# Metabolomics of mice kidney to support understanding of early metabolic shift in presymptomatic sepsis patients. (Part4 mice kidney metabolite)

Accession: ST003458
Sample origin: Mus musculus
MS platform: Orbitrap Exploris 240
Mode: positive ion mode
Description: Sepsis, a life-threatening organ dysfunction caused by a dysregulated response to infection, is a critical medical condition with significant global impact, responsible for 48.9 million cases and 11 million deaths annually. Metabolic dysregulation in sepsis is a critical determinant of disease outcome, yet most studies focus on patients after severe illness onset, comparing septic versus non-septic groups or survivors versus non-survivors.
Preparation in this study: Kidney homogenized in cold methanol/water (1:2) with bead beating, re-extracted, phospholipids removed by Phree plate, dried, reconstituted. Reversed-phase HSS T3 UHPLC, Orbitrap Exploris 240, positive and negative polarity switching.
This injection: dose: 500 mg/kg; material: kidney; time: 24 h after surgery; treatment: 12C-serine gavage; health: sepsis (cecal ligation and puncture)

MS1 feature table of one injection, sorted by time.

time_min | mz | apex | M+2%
6.83 | 870.241 | 5.0e5 | -
6.83 | 654.169 | 4.7e5 | -
6.83 | 719.396 | 4.2e5 | -
6.85 | 170.118 | 2.8e6 | -
6.85 | 756.399 | 1.9e6 | -
6.85 | 756.149 | 1.7e6 | -
6.85 | 557.334 | 1.5e6 | -
6.85 | 696.797 | 1.5e6 | -
6.85 | 210.110 | 1.4e6 | -
6.85 | 644.687 | 1.3e6 | -
6.85 | 755.898 | 1.1e6 | -
6.85 | 474.283 | 1.1e6 | -
6.85 | 653.767 | 9.9e5 | -
6.85 | 772.382 | 9.7e5 | -
6.85 | 653.969 | 8.2e5 | -
6.85 | 439.253 | 7.7e5 | -
6.85 | 594.356 | 7.2e5 | -
6.85 | 465.214 | 6.9e5 | -
6.85 | 515.258 | 6.4e5 | -
6.85 | 817.208 | 6.4e5 | -
6.85 | 188.128 | 6.3e5 | -
6.85 | 545.331 | 6.0e5 | -
6.85 | 95.085 | 5.7e5 | -
6.85 | 580.498 | 4.4e5 | -
6.85 | 714.901 | 4.2e5 | -
6.85 | 579.315 | 3.8e5 | -
6.85 | 455.229 | 3.6e5 | -
6.86 | 648.365 | 2.1e6 | -
6.86 | 409.242 | 2.1e6 | -
6.86 | 816.705 | 1.4e6 | -
6.86 | 430.266 | 1.4e6 | -
6.86 | 816.455 | 1.4e6 | -
6.86 | 476.254 | 1.3e6 | -
6.86 | 452.248 | 1.3e6 | -
6.86 | 653.566 | 1.2e6 | -
6.86 | 417.271 | 1.0e6 | -
6.86 | 302.208 | 9.9e5 | -
6.86 | 832.712 | 9.5e5 | -
6.86 | 530.819 | 9.3e5 | -
6.86 | 832.462 | 6.8e5 | -
6.86 | 500.356 | 6.2e5 | -
6.86 | 530.568 | 6.0e5 | -
6.86 | 324.190 | 5.2e5 | -
6.87 | 683.379 | 1.9e6 | -
6.87 | 342.239 | 1.7e6 | -
6.87 | 580.277 | 1.4e6 | -
6.87 | 874.225 | 1.3e6 | -
6.87 | 406.755 | 1.2e6 | -
6.87 | 653.365 | 9.9e5 | -
6.87 | 699.581 | 9.9e5 | -
6.87 | 494.295 | 9.0e5 | -
6.87 | 734.406 | 7.9e5 | -
6.87 | 653.164 | 7.8e5 | -
6.87 | 425.237 | 7.5e5 | -
6.87 | 816.205 | 7.2e5 | -
6.87 | 870.955 | 6.9e5 | -
6.87 | 602.259 | 6.2e5 | -
6.87 | 261.160 | 5.9e5 | -
6.87 | 226.141 | 5.4e5 | -
6.87 | 588.334 | 5.3e5 | -
6.87 | 645.744 | 3.9e5 | -
6.88 | 372.190 | 2.3e6 | -
6.88 | 86.096 | 2.2e6 | -
6.88 | 132.102 | 2.0e6 | -
6.88 | 523.349 | 1.9e6 | -
6.88 | 874.475 | 1.4e6 | -
6.88 | 172.133 | 1.3e6 | -
6.88 | 413.276 | 1.1e6 | -
6.88 | 320.161 | 1.0e6 | -
6.88 | 501.787 | 1.0e6 | -
6.88 | 699.782 | 9.5e5 | -
6.88 | 757.884 | 9.0e5 | -
6.88 | 594.387 | 8.0e5 | -
6.88 | 652.413 | 7.6e5 | -
6.88 | 155.107 | 7.3e5 | -
6.88 | 873.975 | 7.2e5 | -
6.88 | 807.179 | 6.8e5 | -
6.88 | 806.927 | 5.9e5 | -
6.88 | 699.380 | 5.5e5 | -
6.88 | 458.298 | 4.9e5 | -
6.88 | 502.324 | 4.8e5 | -
6.88 | 467.248 | 4.8e5 | -
6.88 | 165.091 | 4.1e5 | -
6.88 | 166.086 | 3.9e5 | -
6.88 | 645.945 | 3.6e5 | -
6.89 | 373.245 | 1.4e6 | -
6.89 | 575.354 | 1.3e6 | -
6.89 | 761.089 | 1.1e6 | -
6.89 | 571.068 | 7.9e5 | -
6.89 | 445.266 | 7.7e5 | -
6.89 | 781.323 | 7.7e5 | -
6.89 | 847.693 | 6.6e5 | -
6.89 | 521.289 | 6.6e5 | -
6.89 | 781.435 | 5.2e5 | -
6.89 | 387.296 | 4.6e5 | -
6.89 | 774.408 | 4.5e5 | -
6.89 | 695.704 | 4.3e5 | -
6.89 | 806.676 | 4.3e5 | -
6.89 | 703.391 | 3.6e5 | -
6.90 | 389.219 | 2.1e6 | -
